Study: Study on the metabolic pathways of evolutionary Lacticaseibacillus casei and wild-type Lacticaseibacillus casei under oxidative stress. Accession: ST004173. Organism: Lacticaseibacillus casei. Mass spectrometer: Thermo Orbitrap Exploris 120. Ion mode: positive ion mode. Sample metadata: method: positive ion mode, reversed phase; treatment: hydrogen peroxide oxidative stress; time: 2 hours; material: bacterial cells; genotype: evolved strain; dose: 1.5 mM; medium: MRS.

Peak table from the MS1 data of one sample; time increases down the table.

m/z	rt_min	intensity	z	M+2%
151.0965	1.32	9.8e6	-	-
173.0784	1.32	4.0e6	-	-
196.1543	1.32	2.6e6	-	-
175.0865	1.32	2.2e6	-	-
250.1655	1.32	2.0e6	2	-
361.1719	1.32	3.7e6	1	-
357.2133	1.33	5.4e6	1	-
195.1232	1.33	3.3e6	2	-
389.2395	1.33	2.0e6	1	-
173.1159	1.33	2.1e6	2	-
306.1661	1.34	5.8e6	1	-
320.1718	1.34	4.9e6	-	-
530.2573	1.34	2.4e6	1	-
345.2132	1.34	2.2e6	1	-
111.0202	1.34	4.2e6	-	-
280.1293	1.34	2.6e6	1	-
187.1441	1.35	3.2e6	2	-
214.1186	1.35	2.3e6	-	-
98.5120	1.36	1.3e7	-	-
440.2254	1.36	6.7e6	1	-
600.2624	1.36	3.2e6	1	-
348.1766	1.36	2.4e6	1	-
587.2611	1.37	7.0e6	-	-
630.2731	1.37	3.4e6	-	-
412.7167	1.37	2.6e6	-	-
98.5120	1.38	1.3e7	-	-
203.1390	1.38	7.3e6	1	-
228.1706	1.38	2.1e6	-	-
543.2410	1.38	9.5e6	1	5
263.1733	1.38	3.1e6	2	-
297.1016	1.38	1.3e7	1	5
304.1504	1.38	6.7e6	1	-
90.5070	1.38	3.9e6	-	-
272.1241	1.39	4.6e6	2	-
365.1920	1.39	3.0e6	1	-
144.0656	1.39	2.8e6	-	-
313.6483	1.39	4.5e6	2	-
423.1974	1.39	2.9e6	-	-
556.3204	1.40	1.9e6	-	-
269.1132	1.41	4.0e6	1	-
286.1762	1.41	2.0e6	1	-
393.2113	1.41	2.5e6	2	-
290.1712	1.41	2.0e6	1	24
473.2356	1.42	1.0e7	1	4
588.2635	1.42	5.5e6	1	6
98.5120	1.44	1.3e7	-	-
335.6433	1.44	4.2e6	2	-
195.0764	1.44	2.8e6	1	-
233.1132	1.44	2.8e6	1	-
371.1562	1.44	2.3e6	1	-
359.1927	1.44	2.3e6	1	-
213.0870	1.44	1.1e7	1	-
351.1763	1.44	3.3e6	1	-
290.1348	1.45	1.1e7	1	-
246.2064	1.45	4.0e6	-	-
296.1242	1.46	3.3e6	1	-
276.1555	1.46	3.7e6	1	-
245.0955	1.47	4.7e6	1	6
337.1607	1.47	2.5e6	1	-
90.0084	1.47	2.6e6	-	-
375.1876	1.48	3.8e6	1	-
334.1610	1.49	3.3e6	-	-
110.0200	1.50	1.0e7	-	-
294.1813	1.50	2.8e6	1	-
199.9878	1.50	1.9e6	-	-
345.2133	1.51	5.5e6	1	-
346.1975	1.51	5.2e6	1	-
443.2251	1.51	4.5e6	1	-
219.6153	1.51	2.2e6	2	-
631.2760	1.51	2.7e6	1	-
256.1768	1.52	9.5e6	1	-
401.6882	1.52	4.2e6	2	-
253.1183	1.53	7.1e6	1	-
430.2298	1.53	2.9e6	1	-
368.1454	1.53	2.3e6	1	-
166.1206	1.54	1.9e6	-	-
400.2192	1.55	4.0e6	1	-
335.6433	1.55	2.1e6	2	-
317.1821	1.56	5.0e6	1	-
531.2412	1.56	1.4e7	1	5
334.1610	1.56	4.1e6	-	-
144.0478	1.57	2.4e6	-	-
348.1766	1.57	2.2e6	-	-
356.6848	1.57	2.2e6	-	-
226.1186	1.58	2.2e6	-	-
98.5120	1.59	1.4e7	-	-
304.1504	1.59	5.3e6	1	-
365.1923	1.59	1.9e6	-	-
485.2357	1.61	5.9e6	1	-
99.5122	1.61	3.0e6	-	-
610.2835	1.61	2.7e6	-	-
254.6475	1.61	2.6e6	2	-
305.6452	1.61	2.2e6	2	-
283.1289	1.61	6.1e6	1	-
480.2252	1.62	7.7e6	2	-
385.2198	1.62	2.5e6	1	-
182.0812	1.62	1.0e7	1	-
294.1449	1.62	5.7e6	1	-
260.1605	1.63	2.4e6	-	-
318.1661	1.64	2.8e6	1	-
251.1027	1.64	2.0e6	1	-
176.1050	1.64	1.9e6	2	-
98.5120	1.65	1.3e7	-	-
332.1817	1.65	2.4e6	-	-
256.1765	1.65	2.4e6	1	-
343.1977	1.66	4.3e6	1	-
276.1554	1.66	3.9e6	1	-
351.1762	1.66	2.5e6	1	-
298.1146	1.68	2.3e6	1	-
99.0441	1.69	4.3e6	-	-
416.1959	1.69	3.7e6	2	-
297.1083	1.69	2.4e6	-	-
212.0004	1.69	2.5e6	1	7
347.1926	1.70	9.7e6	1	2
318.2024	1.70	2.4e6	1	-
247.1288	1.72	8.4e6	1	-
267.1339	1.72	4.2e6	1	-
157.0972	1.73	4.5e6	1	-
238.1241	1.75	2.0e6	-	-
199.1077	1.76	5.2e6	-	-
329.1819	1.76	1.1e7	1	-
290.1710	1.76	6.2e6	-	-
366.2136	1.76	5.0e6	1	-
499.2513	1.76	3.2e6	1	-
253.1295	1.77	6.2e6	-	-
276.1554	1.77	4.8e6	1	-
345.2246	1.77	2.4e6	1	-
209.1264	1.78	2.5e6	-	-
199.1133	1.79	2.7e6	2	-
568.2727	1.79	2.3e6	1	-
297.1082	1.79	2.2e6	-	-
282.1195	1.79	3.5e6	1	-
281.1132	1.80	5.5e6	-	-
603.2559	1.80	2.4e6	1	9
260.1604	1.83	8.8e6	1	-
98.5120	1.83	1.4e7	-	-
158.9613	1.83	9.3e6	-	-
376.1017	1.83	4.3e6	1	-
348.1765	1.83	3.4e6	1	-
188.1280	1.84	1.9e6	1	-
359.2289	1.85	3.9e6	1	-
322.1740	1.85	3.0e6	2	-
304.1503	1.85	2.1e6	-	-
113.9637	1.86	2.9e6	-	-
334.1972	1.86	1.9e6	1	-
375.1874	1.87	2.2e6	1	-
288.1917	1.88	9.2e6	1	-
556.2727	1.88	2.1e6	-	-
390.1871	1.89	5.7e6	1	-
320.1816	1.89	7.7e6	1	-
332.1815	1.90	6.5e6	1	-
246.1447	1.91	7.0e6	1	-
209.0920	1.91	4.1e6	1	-
362.1920	1.91	3.0e6	1	-
511.2511	1.91	5.6e6	-	-
334.1609	1.91	3.2e6	-	-
98.5120	1.92	1.4e7	-	-
286.1761	1.92	1.1e7	1	-
237.6371	1.92	3.5e6	2	-
310.1285	1.93	1.3e7	1	-
141.9586	1.93	6.0e6	-	-
186.9562	1.93	4.7e6	-	-
245.0953	1.94	1.4e7	1	5
473.2353	1.94	5.2e6	1	-
290.1709	1.94	3.8e6	1	-
227.1025	1.94	2.6e6	-	-
318.2024	1.94	4.0e6	-	-
181.0970	1.94	2.4e6	-	-
410.1744	1.95	8.3e6	1	-
348.1765	1.95	5.1e6	1	-
265.1545	1.96	2.1e6	1	47
103.0542	1.97	1.1e7	1	-
149.0597	1.97	1.1e7	1	-
131.0491	1.97	8.6e6	1	-
167.0832	1.97	6.3e6	-	-
167.0835	1.97	6.0e6	-	-
266.0110	1.97	4.3e6	1	-
107.0491	1.97	4.3e6	-	-
219.1339	1.97	4.3e6	-	-
276.1555	1.97	4.0e6	-	-
549.1557	1.97	2.5e6	-	-
331.1651	1.97	2.1e6	-	-
304.1866	1.97	5.4e6	1	-
550.1627	1.97	3.2e6	1	33
714.2347	1.97	2.3e6	1	-
361.1717	1.97	2.1e6	-	-
318.1660	1.99	5.1e6	-	-
88.0757	2.01	3.5e6	-	-
98.5120	2.03	1.3e7	-	-
111.0202	2.05	3.9e6	-	-
237.0870	2.06	7.4e6	1	-
249.6190	2.06	2.6e6	-	-
290.1711	2.07	4.9e6	1	-
110.0200	2.07	9.9e6	-	-
190.1076	2.07	2.1e6	-	-
260.1606	2.09	2.8e6	-	-
120.0808	2.09	1.0e7	-	-
118.0863	2.09	8.6e6	-	-
182.9851	2.09	7.1e6	-	-
132.1019	2.09	6.9e6	-	-
141.9586	2.09	6.1e6	-	-
88.5091	2.09	2.8e6	1	-
303.1664	2.09	2.8e6	1	-
77.9988	2.09	2.1e6	-	-
259.1526	2.09	2.1e6	2	-
246.1448	2.14	6.7e6	1	-
469.2406	2.14	2.3e6	-	-
98.5120	2.15	1.4e7	-	-
334.1609	2.15	5.2e6	1	-
390.1863	2.15	2.7e6	1	-
373.2083	2.15	2.5e6	1	-
348.1765	2.16	4.7e6	1	-
132.0655	2.16	2.1e6	-	-
203.1390	2.16	3.0e6	1	-
286.1761	2.17	5.2e6	1	-
430.2296	2.18	3.9e6	-	-
290.1711	2.20	3.2e6	1	-
98.5120	2.21	1.4e7	-	-
90.5070	2.21	3.4e6	-	-
113.9637	2.21	3.2e6	-	-
260.1605	2.21	3.7e6	1	-
394.6985	2.22	6.0e6	2	-
141.9586	2.23	5.5e6	-	-
288.1918	2.25	4.4e6	1	-
392.0967	2.25	2.0e6	1	-
332.1817	2.26	4.0e6	-	-
224.0917	2.26	3.8e6	-	-
141.9586	2.26	5.7e6	-	-
445.2408	2.26	3.1e6	1	-
141.9586	2.28	5.5e6	-	-
334.1974	2.28	2.8e6	-	-
90.0084	2.28	2.5e6	-	-
143.1179	2.30	4.1e6	-	-
431.2250	2.30	2.1e6	-	-
295.1288	2.30	1.0e7	1	2
141.9586	2.30	5.6e6	-	-
162.1488	2.30	2.1e6	-	-
233.1495	2.31	3.1e6	1	-
86.0964	2.31	2.4e6	-	-
219.1339	2.32	5.6e6	1	-
143.1179	2.32	6.2e6	1	-
171.1128	2.33	3.7e6	1	-
320.1816	2.34	4.6e6	1	-
274.1760	2.34	3.4e6	1	-
98.5120	2.34	1.4e7	-	-
311.1237	2.34	4.3e6	1	-
152.0706	2.34	2.8e6	1	-
613.2943	2.36	2.1e6	-	-
173.1284	2.36	2.4e6	2	-
318.1660	2.37	7.7e6	1	2
509.2333	2.38	2.0e6	2	-
400.2191	2.38	7.7e6	1	2
303.1664	2.38	2.2e6	1	-
318.2024	2.38	2.2e6	1	-
209.0920	2.39	5.2e6	1	-
246.1448	2.40	3.1e6	1	-
215.1026	2.43	2.3e6	1	-
317.1820	2.45	2.9e6	-	-
247.1288	2.46	9.9e6	1	2
261.1445	2.46	3.0e6	-	-
362.1922	2.48	3.6e6	1	-
346.1972	2.49	2.3e6	1	-
162.1488	2.50	4.7e6	1	-
419.2242	2.51	6.6e6	2	-
217.1046	2.51	5.7e6	-	-
261.0903	2.52	3.2e6	-	-
290.1710	2.54	7.1e6	1	2
286.1761	2.54	2.1e6	1	-
220.1179	2.55	5.3e6	1	-
338.1690	2.57	5.5e6	2	-
411.2168	2.59	7.0e6	2	-
276.1555	2.60	2.4e6	1	-
242.1862	2.60	9.9e6	1	-
272.1605	2.60	3.4e6	1	-
304.1503	2.61	2.7e6	1	-
318.1661	2.62	2.2e6	1	-
187.1315	2.63	4.3e6	2	-
281.1495	2.65	3.7e6	1	-
201.1233	2.66	5.6e6	1	-
203.1389	2.66	5.0e6	1	-
98.5120	2.69	8.8e6	-	-
132.1019	2.69	8.0e6	-	-
143.1179	2.69	6.6e6	1	-
260.1604	2.69	5.7e6	1	-
171.1128	2.69	3.4e6	1	-
310.1398	2.69	2.6e6	1	-
288.1918	2.69	2.2e6	1	-
219.1288	2.69	5.2e6	2	-
251.1501	2.69	3.7e6	1	-
351.1772	2.69	2.2e6	-	-
424.1471	2.70	5.0e6	2	-
304.1867	2.70	2.6e6	1	-
274.1761	2.70	2.0e6	1	-
233.1495	2.70	6.7e6	1	-
751.3737	2.70	3.9e6	1	11
98.5120	2.71	8.6e6	-	-
237.1233	2.71	3.1e6	1	-
534.2598	2.72	4.7e6	2	-
326.6379	2.72	2.6e6	2	-
416.2140	2.72	2.4e6	1	-
419.2133	2.73	4.1e6	2	-
372.2060	2.73	4.9e6	2	-
441.7249	2.73	2.3e6	2	-
880.3634	2.73	2.1e6	2	-
517.7725	2.74	2.7e6	2	-
223.1077	2.75	1.3e7	1	-
262.1523	2.75	7.3e6	3	-
347.1926	2.75	6.6e6	1	-
392.7249	2.75	4.1e6	2	-
256.1487	2.75	3.8e6	3	-
351.1662	2.75	2.0e6	1	-
281.1495	2.76	6.4e6	1	-
505.2356	2.76	2.4e6	2	-
189.0870	2.76	3.8e6	-	-
348.6692	2.76	9.0e6	2	-
437.2029	2.76	3.0e6	1	-
779.4162	2.76	1.9e6	1	-
347.6796	2.77	3.5e6	2	-
322.6718	2.77	1.5e7	2	-
440.2138	2.77	9.7e6	2	-
246.1448	2.77	7.4e6	1	-
696.3315	2.77	4.9e6	1	-
620.2777	2.77	4.6e6	1	-
488.1766	2.77	4.4e6	2	-
355.1613	2.78	3.4e6	1	-
263.1733	2.78	3.0e6	2	-
888.3607	2.78	2.1e6	2	-
512.2464	2.79	8.1e6	2	-
447.2314	2.79	1.9e6	1	25
400.2193	2.79	7.1e6	2	-
576.7861	2.79	5.3e6	2	-
266.1297	2.79	3.3e6	2	-
701.3586	2.79	3.2e6	1	-
699.3320	2.79	2.6e6	1	-
513.7274	2.79	2.5e6	2	-
387.2241	2.79	2.5e6	-	-
509.2334	2.80	6.3e6	2	-
574.2715	2.80	2.3e6	3	-
335.1634	2.80	2.0e6	2	-
483.7359	2.80	1.3e7	2	-
501.2672	2.80	1.2e7	1	4
381.7111	2.80	4.0e6	2	-
669.3212	2.81	6.0e6	1	-
490.7249	2.81	4.1e6	2	-
524.7627	2.81	3.1e6	-	-
470.2125	2.81	3.1e6	2	-
439.7278	2.81	2.3e6	2	-
477.2195	2.81	1.1e7	1	-
419.2147	2.81	7.1e6	2	-
642.3107	2.81	4.6e6	1	-
357.2135	2.81	4.0e6	1	-
167.0998	2.81	3.4e6	2	-
552.2062	2.81	2.5e6	2	-
786.3644	2.81	2.3e6	1	-
315.1482	2.82	3.3e6	2	-
333.1928	2.82	2.4e6	1	-
271.6322	2.82	2.0e6	-	-
360.2131	2.82	9.2e6	1	-
441.7016	2.82	5.3e6	2	-
442.2420	2.82	4.9e6	1	-
399.1933	2.82	4.3e6	2	-
290.1712	2.82	2.5e6	-	-
432.7199	2.82	1.9e6	2	-
418.7047	2.83	8.1e6	-	-
317.1822	2.83	4.1e6	1	-
390.1937	2.83	2.8e6	2	-
836.4027	2.83	2.4e6	1	-
456.7305	2.83	2.0e6	-	-
402.1930	2.83	6.8e6	2	-
179.1285	2.83	5.8e6	2	-
797.3801	2.83	4.5e6	-	-
526.2426	2.83	3.9e6	2	-
598.2683	2.83	2.8e6	2	-
541.2492	2.83	1.2e7	2	-
470.2362	2.83	1.0e7	2	-
525.2538	2.83	5.3e6	2	-
432.2090	2.83	4.4e6	-	-
437.2146	2.83	4.1e6	1	-
288.1918	2.83	3.9e6	-	-
837.3649	2.83	2.2e6	3	-
300.6712	2.84	4.3e6	2	-
641.3270	2.84	2.2e6	-	-
363.2004	2.84	1.9e6	2	-
399.2170	2.84	1.9e6	2	-
458.2248	2.84	1.1e7	1	-
261.1445	2.84	7.4e6	-	-
243.1340	2.84	3.6e6	1	-
486.2574	2.84	2.5e6	-	-
534.2398	2.84	2.2e6	-	-
612.2992	2.85	1.0e7	1	9
499.2149	2.85	7.0e6	1	-
304.1504	2.85	6.7e6	1	-
79.8697	2.85	4.7e6	-	-
290.1604	2.85	2.6e6	2	-
497.1895	2.85	2.4e6	3	-
299.6815	2.85	2.2e6	2	-
385.1781	2.85	2.1e6	-	-
537.2791	2.85	2.1e6	-	-
540.2795	2.85	2.1e6	-	-
459.2453	2.85	3.9e6	1	-
